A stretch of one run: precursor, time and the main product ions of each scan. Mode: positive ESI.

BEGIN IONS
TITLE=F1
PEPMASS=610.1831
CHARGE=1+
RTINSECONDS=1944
418.9942 14
415.0370 7
400.9846 26
355.0696 100
344.9760 14
299.0616 40
285.0095 96
281.0510 34
266.9988 16
239.0947 26
225.0418 5
221.0840 54
167.0554 7
149.0447 45
END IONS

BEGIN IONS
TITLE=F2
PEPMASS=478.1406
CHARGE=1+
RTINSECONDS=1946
307.2227 38
254.7138 38
237.0792 100
228.2797 37
227.1661 35
199.9469 37
123.0812 41
113.0605 44
109.1013 54
105.9759 33
100.1119 96
99.0440 54
97.0648 78
95.0859 50
END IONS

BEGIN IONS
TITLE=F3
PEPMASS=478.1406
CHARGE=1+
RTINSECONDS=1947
461.1152 61
460.3611 49
459.3937 13
445.2049 8
433.3212 71
429.1701 10
419.4030 7
415.1860 24
371.2203 7
237.0947 100
195.1488 6
127.0722 8
123.1324 8
109.0999 7
END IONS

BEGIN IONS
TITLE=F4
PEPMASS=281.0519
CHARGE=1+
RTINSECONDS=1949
264.1172 5
263.1290 100
245.1150 10
239.2060 6
236.1453 3
235.2206 7
223.1366 4
221.1335 14
207.0111 5
205.1373 3
195.1683 3
165.0660 3
123.1520 4
105.0536 7
END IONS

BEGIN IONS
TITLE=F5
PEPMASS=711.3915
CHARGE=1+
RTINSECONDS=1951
694.7190 29
693.5543 55
675.4077 18
666.5482 17
653.3523 100
648.6282 17
635.3943 14
613.5154 61
587.5106 15
581.3938 15
559.4308 10
526.6218 13
369.4286 14
350.2983 9
END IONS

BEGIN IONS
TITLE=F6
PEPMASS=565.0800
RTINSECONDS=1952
548.1483 6
547.1406 34
520.3546 6
519.3174 3
507.1809 6
505.5114 9
504.5390 4
503.5748 3
489.5312 4
483.2600 3
425.1156 3
370.9912 100
355.2375 3
194.9837 3
END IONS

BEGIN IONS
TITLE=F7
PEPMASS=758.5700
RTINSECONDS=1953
758.5746 7
740.6304 11
699.5525 10
698.6449 5
573.5487 5
504.1017 14
503.0905 43
430.1375 7
429.0488 22
355.0890 8
340.9496 6
282.0262 6
280.9992 38
183.9712 100
END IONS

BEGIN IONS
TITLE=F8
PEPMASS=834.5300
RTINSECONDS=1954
816.6687 6
775.6302 3
771.5968 4
748.5833 11
747.5090 94
736.6462 5
650.5415 7
649.4922 100
627.6116 12
357.1448 6
356.0912 5
355.1095 6
207.9348 10
184.0885 4
END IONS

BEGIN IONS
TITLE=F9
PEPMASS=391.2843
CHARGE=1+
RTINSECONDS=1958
373.3647 7
279.1549 86
261.0319 27
233.0937 2
166.9850 20
148.9781 100
113.1012 32
END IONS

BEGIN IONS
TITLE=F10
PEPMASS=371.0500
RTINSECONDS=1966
371.0545 6
353.0435 4
329.0074 11
310.9968 10
268.9497 8
195.0358 100
192.8973 2
159.0149 3
116.9680 15
END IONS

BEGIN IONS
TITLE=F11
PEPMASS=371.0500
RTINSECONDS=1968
355.0927 44
353.1322 24
329.0151 100
325.2736 5
312.9638 4
310.9906 12
294.9662 12
269.0694 4
259.1333 54
241.1308 15
194.9799 24
147.0209 15
128.9727 13
111.0428 3
END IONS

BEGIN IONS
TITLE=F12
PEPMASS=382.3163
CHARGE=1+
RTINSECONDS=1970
365.2607 6
364.3263 25
347.2789 3
346.4079 4
337.2223 22
336.2762 3
324.1285 5
319.2899 2
300.9855 3
265.2666 3
220.2248 2
175.0470 65
103.0641 100
END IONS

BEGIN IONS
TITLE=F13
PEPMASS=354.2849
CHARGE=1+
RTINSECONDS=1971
337.1827 36
336.2236 8
309.2206 4
266.9716 4
175.0172 74
103.0374 100
END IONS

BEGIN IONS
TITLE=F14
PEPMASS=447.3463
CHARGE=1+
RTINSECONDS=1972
417.1518 11
391.1062 60
361.0949 15
361.0238 17
335.0439 21
259.0131 45
255.0749 11
245.0934 36
189.0308 28
165.0303 12
149.0232 52
147.1167 19
147.0205 52
117.0099 100
END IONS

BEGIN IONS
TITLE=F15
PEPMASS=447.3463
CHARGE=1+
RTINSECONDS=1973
431.1003 55
430.3534 5
429.3270 18
417.2508 5
402.3308 6
391.0742 43
387.0354 4
384.2346 4
335.1072 5
307.1498 27
289.0628 100
148.9703 5
141.0758 50
99.1357 10
END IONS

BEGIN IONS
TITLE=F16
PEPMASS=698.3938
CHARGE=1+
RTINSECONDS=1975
681.3896 53
680.4821 100
653.3464 38
640.5715 33
638.5946 36
635.5313 29
617.4865 33
600.5871 68
574.7338 18
510.7483 20
449.4829 22
379.1986 18
341.3415 21
295.0936 23
END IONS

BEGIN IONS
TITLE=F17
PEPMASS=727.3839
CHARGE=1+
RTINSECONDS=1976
709.6923 4
708.9071 4
671.3086 4
670.2582 3
669.3904 100
668.6007 7
667.4884 3
654.4365 30
653.5776 5
629.6805 28
607.6796 5
END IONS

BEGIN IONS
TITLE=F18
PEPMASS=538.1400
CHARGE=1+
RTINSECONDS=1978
521.1581 100
520.5087 18
519.6339 4
505.0930 31
493.3202 5
475.3806 3
298.9476 3
283.0127 9
281.9986 3
281.0095 8
END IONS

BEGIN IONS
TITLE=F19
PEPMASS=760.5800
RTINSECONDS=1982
743.7709 5
742.5995 12
715.4583 4
575.5774 39
505.1040 14
504.1942 6
503.1739 5
431.1213 7
429.1610 3
283.0844 6
282.0381 4
281.0175 9
184.7956 4
184.0110 100
END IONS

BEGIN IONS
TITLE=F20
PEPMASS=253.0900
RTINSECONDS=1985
235.1731 100
225.2625 8
217.2358 17
211.7897 4
210.9509 89
207.1708 15
197.1932 5
194.9803 80
193.1063 17
181.1026 5
175.1332 9
169.0521 13
151.1298 5
141.1228 5
END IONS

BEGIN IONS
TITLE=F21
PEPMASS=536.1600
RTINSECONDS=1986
503.1064 10
415.0363 61
359.0281 17
344.9758 14
341.0179 12
326.9661 5
299.0616 100
281.0509 85
239.0942 6
223.0630 10
221.0839 13
167.0552 10
149.0447 47
147.0655 4
END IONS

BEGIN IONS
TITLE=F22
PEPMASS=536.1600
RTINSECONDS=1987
519.1071 100
503.1102 37
281.0023 23
END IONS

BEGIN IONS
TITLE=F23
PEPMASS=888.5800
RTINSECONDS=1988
871.6321 39
870.7870 21
829.5239 11
825.6469 8
801.6658 44
703.6042 74
510.1977 20
509.2221 14
505.2695 35
487.2487 14
486.3263 10
485.3815 21
385.3008 100
361.2039 85
END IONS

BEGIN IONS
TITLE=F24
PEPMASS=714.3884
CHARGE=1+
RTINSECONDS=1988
669.3316 14
613.2664 41
557.2048 46
501.1372 4
369.1824 100
313.1200 46
283.1090 16
278.1121 4
245.0931 10
239.0433 3
227.0459 5
181.0257 37
176.0543 3
175.0140 3
END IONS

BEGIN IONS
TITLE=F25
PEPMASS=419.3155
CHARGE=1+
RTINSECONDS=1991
401.2865 22
383.3175 5
374.1327 11
363.3472 6
356.2347 4
345.2414 6
331.2844 4
293.1063 38
279.2778 6
275.0666 100
273.7556 4
265.2794 8
149.0291 11
127.0281 51
END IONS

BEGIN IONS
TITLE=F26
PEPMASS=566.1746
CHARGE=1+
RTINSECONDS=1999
550.5034 20
549.5087 100
548.8255 29
531.5186 20
523.2620 14
522.3486 42
509.2939 26
507.2651 56
504.4141 27
478.3010 15
469.5189 17
436.8951 19
372.3877 13
353.2973 17
END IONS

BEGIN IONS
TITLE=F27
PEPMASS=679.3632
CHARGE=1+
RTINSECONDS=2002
662.5916 53
661.4341 100
660.4354 40
633.5540 27
621.5258 51
619.5098 14
615.6487 12
606.4557 57
605.4031 25
604.7682 14
597.3265 13
570.9550 13
494.5042 25
184.0651 12
END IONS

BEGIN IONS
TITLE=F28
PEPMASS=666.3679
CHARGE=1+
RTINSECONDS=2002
622.3130 8
621.3095 100
565.2477 13
510.1874 3
509.1845 42
453.1224 9
433.1537 7
335.1769 11
279.1143 9
271.2057 7
223.0517 5
215.1429 3
END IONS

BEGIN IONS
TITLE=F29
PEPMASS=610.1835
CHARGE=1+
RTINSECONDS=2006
418.9949 15
415.0332 6
400.9846 26
355.0696 84
344.9760 19
299.0616 43
285.0096 100
281.0512 37
266.9987 22
239.0948 26
225.0425 7
221.0841 62
167.0555 8
149.0448 52
END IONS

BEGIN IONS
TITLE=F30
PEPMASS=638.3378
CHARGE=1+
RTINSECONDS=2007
582.2455 100
581.2419 13
526.1832 34
525.1791 12
470.1203 4
469.1124 2
394.0901 8
393.0862 10
338.0269 3
337.0239 6
END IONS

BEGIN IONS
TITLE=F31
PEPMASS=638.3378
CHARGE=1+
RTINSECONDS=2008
622.1129 7
621.3071 100
582.2875 33
581.2754 13
END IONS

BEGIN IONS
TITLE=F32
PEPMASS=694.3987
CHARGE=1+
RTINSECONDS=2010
685.6292 11
677.5470 10
676.6304 51
675.6104 11
658.7125 11
649.4673 22
635.3215 9
631.6783 17
621.4316 100
613.5553 14
603.9295 14
551.6720 50
509.6994 19
184.1269 21
END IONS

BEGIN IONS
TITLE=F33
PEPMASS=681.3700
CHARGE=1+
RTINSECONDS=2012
673.3536 9
664.4317 13
663.5100 26
662.7581 13
639.3921 15
636.4072 16
635.6067 16
622.3384 100
621.4072 52
618.5883 10
617.5275 12
599.6782 7
575.4008 8
496.3693 20
END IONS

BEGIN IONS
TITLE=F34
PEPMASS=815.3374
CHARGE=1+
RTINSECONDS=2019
630.5539 3
207.9990 2
195.0358 100
185.0770 3
184.0730 63
124.9995 3
116.9680 35
END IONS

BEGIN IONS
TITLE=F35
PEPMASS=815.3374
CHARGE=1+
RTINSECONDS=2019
797.7031 4
796.6697 4
717.6364 2
630.6056 60
629.5652 30
628.4080 3
194.9771 100
183.9969 14
END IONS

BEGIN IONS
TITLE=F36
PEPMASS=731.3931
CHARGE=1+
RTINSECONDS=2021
731.4025 18
714.5111 13
713.3926 34
686.4133 13
668.2064 6
654.2461 6
650.5651 9
641.4745 6
633.5689 14
621.6912 5
481.3349 10
446.1799 5
185.0134 9
183.9905 100
END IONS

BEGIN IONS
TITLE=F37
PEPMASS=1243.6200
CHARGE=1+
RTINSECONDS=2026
1226.0746 9
1186.2643 4
1184.1862 8
1159.1641 6
890.4124 3
853.0958 4
795.6298 9
734.4469 6
623.4221 41
622.3429 100
621.3898 49
511.3665 5
509.1976 8
277.1255 4
END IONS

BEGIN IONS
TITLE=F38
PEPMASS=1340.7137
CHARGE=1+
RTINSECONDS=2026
1323.2394 7
1305.0297 13
1282.2570 10
1276.2081 6
1268.2245 9
1000.4504 8
779.8717 6
755.6222 11
721.1904 7
720.4492 81
719.3608 100
685.4717 8
660.3563 6
442.2994 6
END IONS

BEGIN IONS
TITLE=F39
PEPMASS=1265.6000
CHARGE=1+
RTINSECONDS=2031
645.3113 57
644.3082 100
643.3023 60
END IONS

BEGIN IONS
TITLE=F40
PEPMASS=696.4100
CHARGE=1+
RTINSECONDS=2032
679.4586 12
678.6147 29
677.9714 13
654.4025 8
651.7250 13
650.7813 12
636.5400 7
633.5944 11
623.4420 15
621.3149 100
615.9797 7
598.5762 11
553.5630 7
511.4946 16
END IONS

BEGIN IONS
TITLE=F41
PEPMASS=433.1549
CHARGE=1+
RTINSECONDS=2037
377.9129 2
377.0991 100
335.1773 4
322.8937 3
321.0182 27
279.1080 22
244.9872 11
223.0459 7
215.1563 7
159.0253 2
END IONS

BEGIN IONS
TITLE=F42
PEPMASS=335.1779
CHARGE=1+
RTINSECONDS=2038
317.3139 5
305.1431 4
281.1444 7
279.9351 3
279.0914 100
277.1014 11
271.2148 40
249.1019 3
243.1730 42
223.0681 21
215.1497 8
213.1763 8
205.0457 4
END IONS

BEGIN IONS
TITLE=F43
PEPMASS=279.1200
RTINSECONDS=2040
261.1323 11
249.0783 2
225.1213 3
223.0092 100
221.1407 4
215.0903 30
205.0313 38
197.1410 3
193.0457 5
187.0556 8
167.1015 3
159.1047 5
148.9543 6
END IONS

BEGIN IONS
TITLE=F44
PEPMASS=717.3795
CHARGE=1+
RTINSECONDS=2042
700.5898 33
699.5342 94
681.4586 18
672.4482 25
671.5237 21
659.5027 37
655.4536 20
643.3401 18
619.5447 100
581.4605 21
576.6493 35
532.4966 34
387.2509 26
184.0691 34
END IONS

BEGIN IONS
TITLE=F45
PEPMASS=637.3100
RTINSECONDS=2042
637.3052 32
581.2425 100
525.1797 30
469.1176 3
393.0864 8
337.0238 3
END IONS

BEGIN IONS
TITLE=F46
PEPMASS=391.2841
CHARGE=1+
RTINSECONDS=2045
373.3219 7
279.0943 100
260.9541 29
166.9781 19
148.9217 95
113.0864 30
END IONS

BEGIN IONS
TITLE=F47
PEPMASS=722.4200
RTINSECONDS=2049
623.3151 5
184.0730 17
101.1153 29
100.1121 100
END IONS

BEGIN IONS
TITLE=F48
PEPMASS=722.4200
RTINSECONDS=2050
705.5002 24
704.5818 52
677.3828 20
659.6888 11
623.3784 100
622.3668 53
607.5901 8
581.5059 8
579.5687 14
537.5021 15
496.3941 42
478.3006 14
477.4592 9
184.0530 22
END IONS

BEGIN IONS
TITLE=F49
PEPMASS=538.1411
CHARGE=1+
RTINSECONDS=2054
478.8659 19
419.8509 23
417.0342 90
361.0254 24
346.9738 30
301.0587 100
300.0622 41
299.0614 86
283.0482 81
282.0511 36
281.0507 66
151.0414 21
149.0446 92
104.1070 32
END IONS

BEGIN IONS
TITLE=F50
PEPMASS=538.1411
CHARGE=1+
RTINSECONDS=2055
521.1023 100
519.7828 3
505.1003 31
493.4214 11
478.9644 2
475.4114 4
283.0353 11
281.9890 4
281.0206 7
END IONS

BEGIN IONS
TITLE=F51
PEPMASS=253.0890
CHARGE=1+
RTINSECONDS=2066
235.9799 12
235.1270 97
217.1922 29
211.0494 100
207.2357 15
197.2117 15
195.0145 75
193.0952 16
179.1453 4
177.0268 5
168.9901 6
151.1560 4
149.1559 4
123.0975 6
END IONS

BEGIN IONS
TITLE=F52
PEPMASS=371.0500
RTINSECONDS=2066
371.0542 6
353.0432 4
329.0069 11
310.9964 10
268.9494 8
195.0356 100
192.8972 2
159.0146 3
118.9835 2
116.9679 16
END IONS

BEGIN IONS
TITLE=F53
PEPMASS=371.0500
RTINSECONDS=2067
355.0672 25
353.1981 18
352.3862 6
328.9742 100
326.3254 6
325.2791 4
311.0036 10
294.9963 10
268.3071 5
259.1184 47
241.0297 23
195.0006 24
146.9531 13
128.9923 17
END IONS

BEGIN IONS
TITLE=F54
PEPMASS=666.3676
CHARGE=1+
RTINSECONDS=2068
621.3093 100
565.2472 13
509.1841 40
453.1222 8
433.1533 6
335.1765 10
279.1142 9
271.2054 7
223.0515 4
215.1425 3
END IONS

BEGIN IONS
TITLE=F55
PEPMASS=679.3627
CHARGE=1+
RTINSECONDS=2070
662.4996 76
661.5041 100
660.5122 50
634.5911 25
633.4620 21
621.5413 18
619.4779 43
616.4269 27
603.4846 18
585.5869 18
533.5191 16
494.3478 42
487.4125 16
341.1957 19
END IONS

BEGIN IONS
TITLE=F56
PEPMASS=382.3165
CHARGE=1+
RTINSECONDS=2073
365.3217 6
364.2670 27
346.2918 3
340.2344 3
337.2744 20
321.7519 8
175.0717 49
103.0547 100
END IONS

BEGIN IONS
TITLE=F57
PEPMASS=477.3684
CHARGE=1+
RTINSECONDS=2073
324.9289 52
320.0930 76
298.9990 57
200.9750 74
175.0413 55
161.8143 62
129.8446 56
123.1168 63
109.1010 100
END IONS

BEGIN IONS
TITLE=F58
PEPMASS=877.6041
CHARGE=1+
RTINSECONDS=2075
877.5986 4
716.4619 2
660.4039 4
554.3565 11
498.2962 9
470.2287 9
396.2135 7
364.1866 25
346.1765 3
336.1912 66
219.1739 100
207.1739 3
184.0728 2
163.1116 11
END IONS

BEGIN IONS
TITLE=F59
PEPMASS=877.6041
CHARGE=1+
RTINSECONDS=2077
791.6110 10
772.6000 13
688.4037 30
660.4889 12
632.2988 53
614.3951 16
576.2720 100
558.3157 35
526.2831 12
470.2359 82
396.1677 42
364.1389 28
336.1382 8
219.1212 36
END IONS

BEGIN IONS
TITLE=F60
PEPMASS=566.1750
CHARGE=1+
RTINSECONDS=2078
548.4260 10
521.9070 3
521.0258 100
510.1588 17
503.1889 7
489.3548 3
468.4516 3
371.9689 5
371.2457 3
299.0424 7
297.1100 4
280.9682 5
261.1082 2
223.0350 4
END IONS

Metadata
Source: Mus musculus
MS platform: LTQ Orbitrap Velos
Method: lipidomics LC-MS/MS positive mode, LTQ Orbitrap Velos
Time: 2 days
Material: lung
Title: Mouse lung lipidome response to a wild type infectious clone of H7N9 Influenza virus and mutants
